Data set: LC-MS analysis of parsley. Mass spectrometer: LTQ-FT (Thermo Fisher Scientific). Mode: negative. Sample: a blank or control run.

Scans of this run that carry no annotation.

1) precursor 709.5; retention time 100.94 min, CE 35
279.4 [100] 299.4 [5] 387.4 [36] 447.3 [12] 653.4 [5] 654.7 [4] 655.5 [6]

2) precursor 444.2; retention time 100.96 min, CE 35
353.6 [81] 387.5 [100] 388.3 [40] 390.4 [35] 399.6 [17] 407.4 [89] 408.5 [35] 425.3 [58] 426.3 [21] 427.3 [17]

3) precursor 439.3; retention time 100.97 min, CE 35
255.2 [7] 309.2 [6] 377.4 [7] 378.6 [6] 379.5 [11] 393.3 [7] 395.5 [9] 420.5 [8] 421.4 [100] 422.5 [7]

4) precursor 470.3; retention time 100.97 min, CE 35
425.7 [9] 426.4 [100] 451.5 [78] 452.4 [27] 453.3 [9]

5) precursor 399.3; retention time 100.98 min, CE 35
325.4 [76] 327.4 [40] 329.5 [23] 343.3 [100] 345.3 [35] 355.3 [40] 363.0 [68] 381.3 [84] 382.1 [24] 391.4 [22]

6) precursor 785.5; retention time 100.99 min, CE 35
454.2 [100] 455.3 [34] 748.5 [18] 749.7 [13]

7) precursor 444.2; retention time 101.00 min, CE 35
353.5 [17] 354.4 [16] 387.3 [100] 388.4 [49] 389.4 [19] 399.6 [31] 406.3 [18] 407.7 [45] 408.5 [23] 425.6 [33]

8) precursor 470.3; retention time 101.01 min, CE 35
426.4 [100] 434.5 [4] 451.4 [40] 452.4 [35] 453.4 [8] 455.2 [5] 456.3 [6]

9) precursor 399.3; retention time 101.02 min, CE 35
325.4 [82] 327.4 [25] 336.7 [22] 343.5 [100] 345.2 [24] 352.3 [19] 355.2 [15] 363.2 [19] 380.7 [17] 381.4 [26]

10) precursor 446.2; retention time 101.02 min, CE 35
381.2 [36] 382.1 [91] 389.6 [40] 402.2 [63] 409.7 [50] 419.3 [40] 427.4 [53] 428.1 [59] 429.3 [100] 431.5 [87]

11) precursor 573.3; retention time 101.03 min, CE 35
519.4 [100] 520.5 [7] 521.5 [69] 531.6 [4] 556.9 [4]

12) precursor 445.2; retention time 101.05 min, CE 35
381.1 [100] 387.3 [8] 388.5 [12] 399.1 [11] 400.5 [10] 401.3 [13] 407.3 [17] 408.5 [17] 409.4 [12] 427.5 [15]

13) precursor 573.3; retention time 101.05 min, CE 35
519.5 [100] 555.4 [4]

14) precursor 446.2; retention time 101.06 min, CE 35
382.1 [83] 389.6 [70] 402.3 [84] 408.6 [48] 409.5 [30] 410.2 [76] 414.6 [45] 427.5 [100] 428.9 [64] 431.5 [82]

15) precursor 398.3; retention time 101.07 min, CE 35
326.3 [51] 335.6 [62] 336.5 [24] 339.5 [26] 340.5 [21] 344.2 [78] 351.5 [28] 357.4 [22] 379.2 [100] 380.3 [35]

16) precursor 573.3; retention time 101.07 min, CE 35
519.5 [100] 520.5 [16] 521.6 [68] 539.5 [5] 557.2 [9]

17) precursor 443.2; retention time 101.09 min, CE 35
277.3 [12] 335.4 [11] 353.3 [63] 387.3 [100] 389.3 [9] 397.3 [8] 399.4 [12] 407.4 [80] 424.4 [11] 425.5 [27]

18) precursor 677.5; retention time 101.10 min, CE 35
391.2 [69] 431.2 [35] 493.1 [32] 615.8 [30] 623.7 [60] 633.2 [37] 641.5 [43] 659.7 [100] 662.2 [43] 677.6 [39]

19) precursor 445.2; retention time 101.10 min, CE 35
353.3 [12] 381.1 [100] 388.4 [18] 400.8 [14] 401.5 [12] 407.5 [22] 408.5 [13] 409.3 [31] 426.3 [14] 427.3 [10]

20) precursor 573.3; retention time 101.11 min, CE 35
519.6 [100]

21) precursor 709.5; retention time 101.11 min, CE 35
279.4 [100] 299.5 [6] 387.3 [40] 447.4 [10] 655.5 [8] 691.2 [5]

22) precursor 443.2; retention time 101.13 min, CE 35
259.0 [11] 277.2 [23] 345.1 [13] 353.4 [56] 355.4 [20] 387.4 [69] 399.3 [18] 407.5 [100] 424.7 [36] 425.4 [29]

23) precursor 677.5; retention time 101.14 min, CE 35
255.5 [83] 399.1 [33] 483.9 [28] 615.5 [100] 617.4 [53] 621.6 [25] 631.2 [30] 632.8 [52] 641.2 [48] 659.7 [83]

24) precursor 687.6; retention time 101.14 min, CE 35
581.0 [4] 641.7 [27] 642.7 [100]

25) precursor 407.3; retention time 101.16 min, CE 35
389.4 [100]

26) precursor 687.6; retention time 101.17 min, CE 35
641.7 [39] 642.7 [100]

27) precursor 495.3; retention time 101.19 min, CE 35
431.1 [100] 450.5 [6] 451.4 [8] 459.3 [5] 476.5 [10] 477.4 [27] 479.3 [17] 480.4 [6]

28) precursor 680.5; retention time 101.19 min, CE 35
350.2 [54] 599.4 [64] 606.6 [49] 612.1 [63] 618.5 [100] 620.0 [86] 624.6 [54] 634.2 [54] 662.1 [61] 662.7 [89]

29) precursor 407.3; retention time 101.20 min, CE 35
389.4 [100]

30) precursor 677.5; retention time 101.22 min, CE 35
348.4 [18] 427.5 [24] 466.4 [26] 521.9 [18] 615.8 [34] 628.7 [39] 632.5 [100] 634.5 [28] 659.9 [35] 660.7 [25]
